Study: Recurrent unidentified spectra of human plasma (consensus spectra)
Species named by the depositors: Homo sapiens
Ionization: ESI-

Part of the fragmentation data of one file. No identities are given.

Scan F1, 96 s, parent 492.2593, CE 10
359.9081 ... 0.011 | 388.8740 ... 0.010 | 403.8970 ... 0.006 | 456.2802 ... 0.005 | 492.2583 ... 1.000

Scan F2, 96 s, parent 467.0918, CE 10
92.9270 ... 0.027 | 94.9239 ... 0.024 | 160.8410 ... 0.012 | 191.0185 ... 0.016 | 195.8102 ... 0.035 | 197.8072 ... 0.047 | 199.8039 ... 0.016 | 296.0877 ... 0.016 | 314.0987 ... 0.041 | 340.0069 ... 0.017 | 342.0040 ... 0.019 | 346.0709 ... 0.090 | 348.0865 ... 0.015 | 350.0979 ... 0.027 | 350.8998 ... 0.012 | 408.8590 ... 0.029 | 430.7957 ... 0.015 | 467.0905 ... 1.000

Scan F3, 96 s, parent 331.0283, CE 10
191.0193 ... 1.000 | 192.0228 ... 0.057 | 199.9410 ... 0.028 | 199.9773 ... 0.042 | 213.0012 ... 0.150 | 226.9483 ... 0.030 | 246.9767 ... 0.023 | 331.0277 ... 0.360

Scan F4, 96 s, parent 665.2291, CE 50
101.0238 ... 0.049 | 130.0870 ... 1.000 | 131.0901 ... 0.028 | 188.0456 ... 0.387 | 202.1078 ... 0.028 | 206.0789 ... 0.060 | 224.0899 ... 0.099

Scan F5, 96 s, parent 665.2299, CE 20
130.0869 ... 0.068 | 188.0458 ... 0.141 | 202.1081 ... 0.064 | 260.0666 ... 0.104 | 282.0487 ... 0.196 | 292.1397 ... 0.036 | 350.0985 ... 1.000 | 351.1018 ... 0.057 | 449.1873 ... 0.267

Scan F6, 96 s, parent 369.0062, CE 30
114.9519 ... 0.328 | 156.9622 ... 0.183 | 167.9784 ... 0.184 | 183.9731 ... 0.147 | 189.9395 ... 0.187 | 192.9359 ... 0.114 | 207.0254 ... 0.096 | 209.0046 ... 0.163 | 215.0013 ... 0.166 | 222.9839 ... 0.142 | 225.0359 ... 0.328 | 237.0359 ... 0.149 | 248.9633 ... 0.113 | 248.9995 ... 0.149 | 251.0152 ... 1.000 | 264.0230 ... 0.122 | 281.0257 ... 0.175 | 369.0053 ... 0.511

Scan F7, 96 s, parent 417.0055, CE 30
91.9116 ... 0.068 | 107.9064 ... 0.075 | 125.8725 ... 0.067 | 130.0865 ... 0.113 | 133.9223 ... 0.612 | 160.8410 ... 0.077 | 161.9171 ... 0.971 | 174.9248 ... 0.094 | 180.0660 ... 0.068 | 188.0455 ... 0.146 | 195.8103 ... 0.065 | 224.0899 ... 0.078 | 232.9908 ... 0.306 | 255.9594 ... 0.119 | 290.9959 ... 1.000 | 291.9995 ... 0.095 | 315.0412 ... 0.226 | 345.0505 ... 0.103

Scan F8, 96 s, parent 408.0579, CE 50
78.9585 ... 0.027 | 92.9278 ... 0.997 | 101.0241 ... 0.046 | 130.0870 ... 1.000 | 131.0901 ... 0.036 | 152.9954 ... 0.025 | 188.0457 ... 0.178 | 224.0894 ... 0.029

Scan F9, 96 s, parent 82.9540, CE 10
82.9538 ... 1.000 | 83.0247 ... 0.012

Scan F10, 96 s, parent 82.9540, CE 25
66.9590 ... 0.073 | 82.9539 ... 1.000

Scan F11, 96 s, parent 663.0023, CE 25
111.0080 ... 0.179 | 173.0084 ... 0.022 | 191.0190 ... 1.000 | 192.0223 ... 0.043 | 344.9810 ... 0.048 | 448.9919 ... 0.133 | 470.9737 ... 0.089

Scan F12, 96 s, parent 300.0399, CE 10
99.9568 ... 0.006 | 198.9915 ... 0.008 | 243.0618 ... 0.008 | 300.0390 ... 1.000
